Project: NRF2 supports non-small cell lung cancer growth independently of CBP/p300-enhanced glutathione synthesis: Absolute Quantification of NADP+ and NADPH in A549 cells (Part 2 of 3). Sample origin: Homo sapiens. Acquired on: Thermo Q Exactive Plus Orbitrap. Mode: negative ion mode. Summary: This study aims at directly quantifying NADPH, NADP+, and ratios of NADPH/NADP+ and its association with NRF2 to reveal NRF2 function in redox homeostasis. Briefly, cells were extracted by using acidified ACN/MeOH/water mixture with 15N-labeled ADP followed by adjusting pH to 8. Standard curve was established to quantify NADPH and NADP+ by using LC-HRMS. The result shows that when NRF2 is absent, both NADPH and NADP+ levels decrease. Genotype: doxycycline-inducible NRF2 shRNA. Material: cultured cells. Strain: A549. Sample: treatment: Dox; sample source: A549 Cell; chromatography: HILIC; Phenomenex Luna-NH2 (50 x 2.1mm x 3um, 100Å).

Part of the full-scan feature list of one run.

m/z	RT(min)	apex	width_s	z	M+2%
201.117	0.82	7.3e4	20	-	-
166.018	0.83	2.9e5	11	-	-
195.039	0.83	1.9e5	7	-	-
223.006	0.83	1.7e5	5	-	-
140.990	0.83	1.1e5	4	-	-
385.002	0.83	7.0e4	5	-	-
116.072	0.83	9.1e4	8	-	-
389.988	0.83	7.4e4	5	-	-
575.997	0.83	7.1e4	4	-	-
209.010	0.83	6.6e4	3	-	-
61.989	0.84	1.3e6	4	-	-
68.014	0.84	4.2e5	16	-	-
486.976	0.84	1.4e5	4	-	-
411.991	0.84	1.1e5	6	-	-
126.997	0.84	1.7e5	4	-	-
172.098	0.84	1.4e5	7	-	-
144.974	0.84	8.1e4	4	-	-
117.002	0.85	8.7e4	2	-	-
113.036	0.85	6.3e5	11	-	-
141.041	0.85	1.6e5	2	-	-
142.015	0.85	1.1e5	5	-	-
286.131	0.86	8.4e4	7	-	-
311.169	0.86	1.6e5	15	-	-
584.952	0.86	1.5e5	13	-	-
354.016	0.86	1.2e5	13	-	-
634.994	0.86	7.3e4	6	-	-
87.009	0.87	1.6e6	2	-	-
218.964	0.87	2.2e5	9	-	-
95.025	0.87	8.5e4	8	-	-
202.126	0.87	6.3e4	2	-	-
246.981	0.87	8.5e5	19	-	-
287.115	0.87	1.8e5	8	-	-
592.926	0.87	9.4e4	8	-	-
109.041	0.87	8.0e4	2	-	-
174.989	0.87	7.2e4	8	-	-
329.988	0.87	6.8e4	3	-	-
168.078	0.87	6.4e4	2	-	-
156.998	0.88	1.7e5	9	-	-
127.007	0.88	1.1e5	3	-	-
82.954	0.88	9.8e4	13	-	-
